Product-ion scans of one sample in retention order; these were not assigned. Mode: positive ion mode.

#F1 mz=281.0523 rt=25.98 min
127.012 (21), 137.133 (27), 139.129 (27), 147.069 (27), 150.146 (37), 151.094 (44), 165.210 (54), 175.160 (34), 193.189 (26), 205.051 (35), 207.194 (72), 208.201 (21), 211.241 (41), 220.155 (50), 221.106 (348), 235.155 (135), 236.032 (22), 238.021 (34), 239.211 (37), 245.203 (282), 262.164 (29), 263.187 (999), 264.207 (137)

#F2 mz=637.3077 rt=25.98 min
147.117 (21), 184.073 (21), 337.024 (69), 353.187 (41), 393.087 (194), 449.149 (30), 469.116 (39), 525.179 (295), 581.242 (718), 637.305 (999)

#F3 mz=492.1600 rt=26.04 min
141.053 (54), 289.157 (23), 307.242 (21), 338.399 (98), 341.271 (20), 403.866 (29), 429.447 (33), 432.323 (24), 447.321 (999), 448.253 (39), 473.488 (36), 474.404 (519), 475.430 (45)

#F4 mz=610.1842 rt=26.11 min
149.045 (149), 167.055 (34), 184.074 (27), 221.084 (264), 225.042 (25), 239.095 (122), 266.999 (59), 281.052 (147), 285.010 (294), 299.062 (179), 344.976 (48), 355.070 (999), 400.984 (130), 415.036 (100), 418.995 (59)

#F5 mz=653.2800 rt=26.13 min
329.098 (106), 385.160 (35), 409.064 (74), 485.095 (24), 541.157 (415), 597.220 (999), 653.283 (632)

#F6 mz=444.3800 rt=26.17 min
125.105 (45), 127.092 (46), 211.061 (77), 241.142 (44), 255.105 (56), 269.157 (46), 281.269 (138), 303.091 (48), 309.261 (53), 311.255 (999), 312.142 (76), 323.279 (83), 337.162 (74), 339.231 (73), 341.156 (206), 363.218 (157), 365.357 (47), 367.428 (47), 370.660 (45), 381.215 (707), 384.314 (57), 399.225 (693), 402.357 (43), 416.411 (45), 426.225 (441), 427.370 (281), 429.076 (343), 435.859 (44)

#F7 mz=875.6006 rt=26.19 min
184.185 (69), 565.467 (50), 576.526 (87), 590.440 (51), 604.885 (51), 633.615 (47), 662.599 (47), 663.476 (76), 689.744 (92), 690.759 (562), 703.745 (50), 734.612 (81), 757.608 (103), 771.912 (62), 775.482 (46), 777.660 (55), 788.557 (167), 799.558 (46), 815.639 (74), 816.646 (91), 817.549 (699), 818.500 (76), 821.600 (104), 839.679 (216), 840.640 (54), 843.720 (114), 857.606 (999), 858.570 (82)

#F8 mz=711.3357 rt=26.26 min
184.102 (33), 242.164 (36), 320.140 (50), 369.235 (130), 377.291 (39), 425.408 (38), 438.394 (30), 447.150 (42), 521.361 (34), 526.426 (101), 550.575 (32), 563.627 (32), 570.647 (78), 587.651 (61), 590.380 (53), 602.823 (34), 609.451 (34), 613.818 (78), 630.231 (45), 635.395 (40), 638.326 (39), 649.444 (55), 651.398 (111), 653.299 (999), 666.654 (50), 679.740 (35), 693.493 (220), 694.459 (46)

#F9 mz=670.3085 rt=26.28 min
485.437 (30), 505.191 (31), 529.391 (27), 558.315 (20), 565.212 (21), 572.589 (31), 583.412 (26), 607.495 (46), 613.424 (36), 614.321 (189), 635.629 (41), 651.556 (21), 652.640 (142), 653.326 (999)

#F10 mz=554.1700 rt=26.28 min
100.112 (83), 104.107 (25), 116.850 (23), 179.871 (24), 184.072 (41), 186.106 (22), 199.133 (820), 231.123 (26), 300.120 (24), 308.937 (23), 311.295 (999), 338.294 (21), 474.926 (24), 486.378 (24)

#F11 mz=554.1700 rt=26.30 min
199.021 (476), 293.111 (44), 311.251 (999), 356.279 (50), 407.401 (69), 414.965 (37), 421.505 (39), 424.386 (67), 430.987 (105), 433.237 (34), 440.212 (51), 453.375 (47), 473.422 (114), 477.202 (41), 480.383 (41), 490.498 (89), 491.410 (496), 493.501 (68), 494.279 (119), 496.338 (111), 497.330 (37), 508.511 (145), 509.471 (527), 510.217 (37), 519.413 (36), 535.567 (117), 536.454 (274), 537.467 (315)

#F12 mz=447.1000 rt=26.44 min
99.009 (150), 123.164 (24), 141.112 (580), 141.970 (21), 149.040 (71), 289.168 (710), 307.255 (275), 341.116 (27), 343.125 (60), 384.337 (30), 386.277 (30), 387.258 (36), 388.239 (21), 389.137 (34), 391.168 (41), 401.350 (23), 402.230 (39), 411.370 (32), 417.435 (26), 428.425 (56), 429.314 (293), 430.236 (85), 431.086 (999), 431.798 (77)

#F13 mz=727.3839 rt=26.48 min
183.999 (27), 369.181 (96), 370.290 (87), 447.315 (29), 606.428 (35), 607.695 (57), 629.657 (194), 651.466 (23), 653.394 (172), 654.372 (642), 664.521 (23), 667.527 (37), 669.374 (999), 670.299 (32), 671.212 (27), 682.447 (32), 691.430 (32), 698.185 (29), 709.590 (101), 710.518 (23)

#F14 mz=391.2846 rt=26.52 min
113.063 (364), 148.979 (999), 166.956 (199), 260.893 (229), 279.081 (913), 279.956 (31), 346.241 (21), 373.285 (139), 374.266 (24)

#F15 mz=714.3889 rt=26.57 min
181.025 (38), 184.073 (245), 245.093 (29), 283.109 (45), 313.120 (109), 339.173 (20), 369.183 (503), 557.206 (321), 613.268 (999), 669.331 (952)

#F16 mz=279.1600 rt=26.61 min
141.112 (32), 148.955 (210), 165.121 (53), 167.058 (66), 203.905 (36), 204.999 (999), 219.127 (24), 221.121 (82), 233.256 (23), 237.097 (47), 243.203 (71), 251.240 (40), 261.142 (301), 262.103 (34)

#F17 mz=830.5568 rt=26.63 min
184.020 (209), 390.283 (24), 478.396 (35), 496.348 (41), 620.504 (24), 644.577 (21), 645.574 (239), 660.457 (24), 671.601 (39), 672.572 (66), 674.417 (96), 686.452 (28), 689.597 (114), 690.483 (172), 700.307 (21), 743.516 (20), 744.604 (25), 794.545 (242), 795.489 (37), 798.733 (40), 812.584 (999), 813.549 (72)

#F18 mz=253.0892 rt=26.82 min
123.143 (36), 137.061 (44), 141.170 (36), 151.092 (63), 165.131 (32), 169.031 (77), 177.210 (45), 179.178 (49), 183.040 (23), 193.097 (199), 195.021 (619), 197.188 (75), 207.243 (135), 210.964 (579), 211.886 (25), 217.174 (143), 225.281 (27), 235.100 (999), 236.022 (56)

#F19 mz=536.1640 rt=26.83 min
100.112 (21), 104.107 (24), 147.066 (50), 149.045 (619), 167.055 (131), 221.085 (129), 223.064 (101), 225.043 (32), 239.095 (55), 281.051 (852), 299.062 (999), 326.966 (73), 341.018 (100), 344.977 (234), 355.069 (31), 359.029 (161), 415.037 (467), 503.108 (30)

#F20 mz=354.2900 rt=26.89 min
103.064 (999), 175.099 (675), 267.023 (216), 309.275 (35), 336.210 (103), 337.218 (350)

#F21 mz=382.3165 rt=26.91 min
103.064 (999), 175.083 (449), 193.943 (26), 305.343 (24), 321.327 (25), 323.332 (28), 324.232 (25), 336.177 (29), 337.225 (174), 346.371 (32), 347.687 (24), 364.279 (247), 365.400 (140)

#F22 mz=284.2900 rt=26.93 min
151.086 (37), 158.122 (68), 166.206 (50), 167.098 (32), 180.142 (30), 185.006 (30), 187.066 (39), 191.068 (30), 192.947 (202), 197.076 (40), 202.079 (72), 220.272 (47), 223.107 (45), 224.207 (123), 225.070 (214), 226.104 (64), 227.065 (58), 238.028 (33), 239.106 (999), 240.233 (61), 242.163 (73), 243.074 (29), 249.250 (40), 256.282 (118), 266.147 (642), 267.003 (819), 268.029 (147), 269.021 (37)

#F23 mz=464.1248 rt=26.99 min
113.053 (23), 123.056 (28), 171.056 (24), 177.150 (28), 310.366 (63), 334.401 (28), 376.401 (25), 390.350 (32), 401.264 (69), 403.432 (62), 404.379 (61), 408.386 (23), 410.155 (20), 417.341 (39), 419.303 (283), 421.289 (21), 428.493 (86), 429.242 (22), 445.364 (420), 446.523 (999), 447.214 (545)

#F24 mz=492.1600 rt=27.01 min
123.112 (23), 141.063 (59), 288.940 (44), 429.246 (45), 432.343 (35), 434.391 (25), 445.968 (30), 447.315 (999), 448.255 (34), 473.464 (54), 474.439 (142), 475.316 (70), 483.261 (23)

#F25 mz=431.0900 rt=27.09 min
98.984 (478), 147.066 (29), 149.045 (286), 150.044 (40), 151.042 (100), 167.056 (38), 208.953 (175), 210.950 (97), 225.043 (39), 227.038 (25), 311.295 (96), 312.298 (21), 320.920 (30), 326.984 (38), 341.018 (132), 342.019 (127), 343.016 (685), 359.029 (208), 360.029 (202), 361.026 (999), 431.087 (226)

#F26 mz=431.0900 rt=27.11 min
237.045 (32), 311.357 (64), 312.244 (25), 318.842 (89), 320.870 (140), 340.971 (154), 341.975 (168), 342.999 (999), 413.248 (38), 414.982 (104)

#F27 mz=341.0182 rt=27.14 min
95.099 (72), 97.126 (87), 109.146 (106), 111.036 (72), 123.040 (76), 125.162 (76), 137.097 (186), 209.136 (75), 225.133 (107), 239.239 (84), 253.168 (71), 265.094 (92), 266.170 (123), 267.249 (350), 280.239 (108), 281.273 (567), 283.057 (216), 285.180 (197), 295.292 (161), 296.255 (269), 299.254 (524), 305.358 (191), 309.227 (73), 322.224 (231), 323.244 (999), 324.258 (119), 324.973 (357), 326.020 (381)

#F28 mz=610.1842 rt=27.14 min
149.045 (145), 167.055 (23), 221.084 (267), 239.095 (125), 266.999 (47), 281.051 (143), 285.010 (294), 299.062 (178), 344.977 (37), 355.070 (999), 400.985 (95), 415.037 (86), 418.995 (60)

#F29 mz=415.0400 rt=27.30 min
103.100 (77), 175.104 (70), 257.205 (46), 265.825 (38), 267.172 (50), 311.389 (66), 315.293 (45), 316.150 (45), 326.966 (999), 327.853 (72), 333.228 (64), 337.144 (61), 341.137 (75), 345.154 (68), 351.369 (202), 352.198 (146), 355.200 (122), 357.256 (83), 359.351 (40), 369.287 (114), 370.261 (288), 371.327 (73), 372.746 (93), 374.267 (91), 379.283 (40), 396.359 (131), 397.302 (520), 398.291 (62)

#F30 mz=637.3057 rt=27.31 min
147.117 (32), 184.073 (22), 337.023 (102), 393.086 (198), 469.117 (61), 525.179 (458), 581.242 (999), 637.304 (109)

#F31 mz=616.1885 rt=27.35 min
239.138 (101), 277.242 (187), 297.155 (100), 341.386 (122), 348.157 (219), 393.319 (102), 415.091 (131), 431.410 (101), 470.466 (138), 475.355 (123), 477.097 (127), 517.496 (128), 518.497 (123), 535.340 (226), 540.660 (154), 553.435 (617), 556.294 (165), 557.623 (231), 558.383 (174), 563.537 (278), 571.334 (100), 573.439 (116), 581.361 (183), 597.432 (149), 598.518 (805), 599.392 (999), 607.245 (667), 608.006 (184)

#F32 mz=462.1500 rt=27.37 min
381.257 (31), 399.218 (113), 416.762 (22), 417.392 (56), 445.037 (999), 445.920 (24)

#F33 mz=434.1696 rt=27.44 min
237.042 (307), 323.070 (27), 346.089 (26), 385.106 (999), 385.889 (25), 416.994 (405)

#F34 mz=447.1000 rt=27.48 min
85.114 (174), 99.054 (142), 141.071 (611), 148.985 (86), 167.061 (40), 287.204 (34), 289.094 (996), 293.278 (25), 307.196 (327), 313.285 (26), 329.126 (30), 342.132 (22), 343.144 (35), 383.218 (30), 384.220 (40), 387.255 (55), 389.207 (57), 402.314 (98), 411.371 (22), 412.252 (30), 428.368 (74), 429.257 (337), 430.103 (105), 431.080 (999), 432.039 (22)

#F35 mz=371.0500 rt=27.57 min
116.968 (148), 159.015 (27), 192.898 (24), 195.036 (999), 268.950 (87), 310.997 (99), 329.008 (111), 353.044 (44), 371.055 (58)

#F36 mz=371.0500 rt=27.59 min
128.938 (88), 146.969 (77), 194.919 (196), 241.072 (75), 259.135 (290), 268.895 (36), 286.924 (22), 294.947 (102), 311.183 (82), 313.072 (33), 325.293 (44), 326.239 (54), 328.949 (999), 352.312 (27), 353.091 (223), 354.208 (25), 355.019 (367)

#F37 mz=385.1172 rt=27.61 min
95.086 (29), 103.076 (36), 109.065 (21), 149.045 (248), 163.060 (999), 167.055 (44), 181.071 (244), 237.079 (51), 281.051 (194), 297.046 (68), 299.062 (249), 324.326 (498)

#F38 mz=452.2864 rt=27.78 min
258.238 (59), 282.997 (23), 352.264 (22), 371.226 (23), 389.225 (103), 392.111 (36), 394.265 (50), 407.210 (999), 411.324 (23), 417.445 (32), 433.473 (56), 434.400 (368), 435.308 (240), 436.273 (20)

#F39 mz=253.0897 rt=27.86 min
59.056 (277), 97.108 (32), 113.137 (42), 123.137 (27), 125.066 (91), 139.171 (28), 147.113 (42), 165.109 (48), 169.029 (60), 171.216 (26), 175.004 (43), 176.995 (26), 179.226 (62), 181.136 (25), 191.192 (23), 193.112 (102), 194.235 (37), 195.039 (611), 195.974 (31), 197.174 (81), 207.195 (103), 208.136 (25), 210.253 (28), 211.007 (624), 211.768 (28), 217.181 (116), 235.182 (999), 236.210 (38)

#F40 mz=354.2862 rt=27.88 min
103.024 (999), 175.068 (719), 267.015 (144), 309.119 (42), 336.132 (97), 337.173 (346)

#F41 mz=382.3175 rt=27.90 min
103.050 (999), 175.057 (453), 241.169 (20), 283.097 (21), 308.181 (24), 325.249 (21), 326.957 (23), 336.713 (34), 337.375 (257), 347.294 (29), 364.317 (307), 365.306 (99)

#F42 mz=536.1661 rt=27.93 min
147.066 (51), 149.045 (600), 167.056 (109), 221.084 (135), 223.064 (110), 225.042 (34), 239.095 (62), 281.051 (843), 299.062 (999), 326.966 (66), 341.018 (119), 344.976 (229), 355.069 (27), 359.029 (156), 415.037 (481), 503.108 (26)

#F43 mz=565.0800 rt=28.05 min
270.254 (29), 341.210 (33), 343.142 (45), 355.282 (31), 357.431 (30), 358.076 (98), 365.107 (33), 370.993 (999), 371.863 (30), 399.754 (31), 432.257 (31), 437.366 (37), 451.350 (31), 458.654 (74), 459.978 (219), 476.385 (34), 477.223 (45), 487.368 (45), 504.663 (102), 505.408 (43), 507.291 (72), 509.185 (33), 520.321 (57), 535.441 (34), 546.391 (169), 547.393 (358), 548.322 (73), 548.959 (32)

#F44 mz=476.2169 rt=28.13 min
110.961 (45), 123.059 (80), 135.036 (108), 187.130 (47), 219.189 (54), 229.161 (85), 253.211 (64), 325.118 (55), 327.068 (132), 340.784 (103), 346.256 (105), 355.181 (184), 371.094 (999), 373.381 (56), 377.293 (53), 391.144 (46), 395.292 (212), 402.408 (74), 413.105 (491), 414.314 (118), 416.326 (182), 418.283 (89), 420.218 (112), 430.515 (103), 431.288 (386), 441.256 (86), 458.277 (628), 459.242 (680)

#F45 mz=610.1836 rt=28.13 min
149.045 (174), 167.056 (30), 221.084 (291), 225.043 (25), 239.095 (114), 266.999 (55), 281.051 (140), 285.010 (254), 299.062 (201), 311.294 (162), 344.976 (56), 355.070 (999), 400.984 (113), 415.037 (90), 418.996 (61)

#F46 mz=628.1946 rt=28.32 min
203.199 (37), 207.007 (59), 223.002 (369), 241.048 (35), 269.321 (43), 297.118 (41), 341.289 (644), 342.304 (205), 355.085 (166), 371.113 (999), 389.232 (69), 445.108 (312), 523.315 (21), 565.621 (22), 568.407 (22), 570.451 (22), 583.480 (39), 592.442 (64), 593.200 (236), 609.489 (41), 610.520 (165), 611.406 (111)

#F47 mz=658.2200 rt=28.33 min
206.961 (80), 207.934 (26), 208.970 (46), 223.012 (269), 224.008 (92), 224.992 (135), 297.185 (39), 299.043 (38), 355.063 (208), 356.058 (135), 357.052 (342), 371.116 (542), 372.109 (396), 373.040 (999), 373.795 (25), 391.052 (28), 431.080 (33), 445.084 (140), 446.148 (143), 447.116 (471), 579.100 (22), 594.545 (59), 595.163 (318)

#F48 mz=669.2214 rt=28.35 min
181.141 (116), 283.299 (118), 291.267 (124), 321.332 (175), 339.288 (214), 341.325 (134), 428.008 (150), 484.462 (705), 486.410 (107), 523.441 (121), 528.473 (175), 529.451 (108), 546.489 (189), 552.607 (223), 571.518 (999), 593.308 (109), 605.590 (140), 606.603 (329), 609.377 (392), 610.630 (234), 611.359 (256), 613.327 (438), 623.905 (138), 624.766 (197), 634.507 (126), 650.824 (468), 651.637 (437), 652.581 (281)

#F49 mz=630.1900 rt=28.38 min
206.959 (99), 207.944 (57), 208.965 (48), 222.952 (370), 223.963 (137), 225.021 (192), 242.974 (45), 298.955 (46), 341.335 (80), 342.194 (46), 343.321 (56), 345.263 (65), 355.110 (95), 356.104 (73), 357.023 (169), 371.061 (505), 372.215 (388), 373.053 (999), 391.155 (57), 392.212 (44), 445.186 (143), 446.092 (130), 447.090 (357), 579.184 (51), 595.065 (747), 611.434 (78), 612.402 (178), 613.180 (268)

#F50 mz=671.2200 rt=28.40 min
183.952 (133), 263.158 (128), 347.268 (145), 365.371 (155), 384.286 (119), 407.301 (107), 443.216 (207), 449.516 (175), 499.401 (114), 506.216 (249), 510.352 (189), 518.800 (105), 531.191 (221), 540.527 (143), 551.649 (363), 557.215 (196), 570.948 (128), 573.755 (372), 589.326 (245), 595.413 (133), 608.495 (132), 609.292 (249), 611.483 (240), 613.322 (260), 640.613 (296), 641.663 (112), 653.453 (999), 654.468 (308)

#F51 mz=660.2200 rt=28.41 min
206.993 (55), 209.002 (54), 223.008 (203), 224.035 (118), 225.024 (238), 225.986 (87), 227.070 (32), 299.178 (67), 355.082 (72), 356.108 (97), 357.085 (366), 358.041 (148), 359.038 (170), 371.086 (166), 372.150 (289), 373.104 (999), 374.085 (535), 375.091 (675), 391.167 (49), 433.054 (52), 446.162 (35), 447.139 (268), 448.184 (203), 449.125 (404), 581.197 (39), 596.267 (50), 597.169 (457), 642.554 (47)

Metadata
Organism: Mus musculus
Mass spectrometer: LTQ Orbitrap Velos
Preparation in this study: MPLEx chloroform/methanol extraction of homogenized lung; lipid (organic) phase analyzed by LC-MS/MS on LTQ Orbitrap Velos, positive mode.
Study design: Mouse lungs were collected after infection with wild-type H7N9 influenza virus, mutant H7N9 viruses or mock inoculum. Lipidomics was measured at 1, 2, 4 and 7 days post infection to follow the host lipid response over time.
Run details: time: 1 days; method: lipidomics LC-MS/MS positive mode, LTQ Orbitrap Velos; material: lung
Project: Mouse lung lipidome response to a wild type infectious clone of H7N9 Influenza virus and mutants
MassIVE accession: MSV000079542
